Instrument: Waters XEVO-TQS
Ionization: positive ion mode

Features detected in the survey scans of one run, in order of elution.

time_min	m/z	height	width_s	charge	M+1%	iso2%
0.67	101.931	9.0e6	7	-	-	-
0.67	131.976	8.6e6	8	-	-	-
0.67	129.572	8.6e6	9	-	-	-
0.67	98.452	8.2e6	8	-	-	-
0.67	101.867	8.1e6	5	-	-	-
0.67	130.394	8.1e6	13	-	-	-
0.67	132.229	7.5e6	5	-	-	-
0.67	101.741	6.9e6	5	-	-	-
0.67	132.102	6.6e6	7	-	-	-
0.67	99.274	6.5e6	9	-	-	-
0.67	131.533	6.4e6	12	-	-	-
0.67	132.165	6.4e6	9	-	-	-
0.67	131.786	5.9e6	9	-	-	-
0.67	174.545	5.1e6	7	-	-	-
0.69	216.988	5.2e7	3	-	-	-
0.69	216.861	4.7e7	3	-	-	-
0.69	217.114	4.4e7	5	-	-	-
0.69	217.177	4.3e7	3	-	-	-
0.69	216.734	4.0e7	4	-	-	-
0.69	217.241	3.8e7	5	-	-	-
0.69	216.608	3.3e7	4	-	-	-
0.69	216.671	3.3e7	5	-	-	-
0.69	217.367	2.8e7	3	-	-	-
0.69	216.545	2.5e7	5	-	-	-
0.69	172.711	2.3e7	5	-	-	-
0.69	172.584	2.3e7	5	-	-	-
0.69	173.027	2.2e7	5	-	-	-
0.69	172.521	2.2e7	5	-	-	-
0.69	172.837	2.1e7	5	-	-	-
0.69	172.647	2.1e7	5	-	-	-
0.69	172.774	2.0e7	5	-	-	-
0.69	172.964	1.9e7	5	-	-	-
0.69	172.900	1.9e7	7	-	-	-
0.69	173.090	1.8e7	7	-	-	-
0.69	216.482	1.7e7	7	-	-	-
0.69	173.153	1.7e7	5	-	-	-
0.69	172.458	1.6e7	7	-	-	-
0.69	156.771	1.5e7	8	-	-	-
0.69	156.961	1.5e7	5	-	-	-
0.69	156.581	1.5e7	5	-	-	-
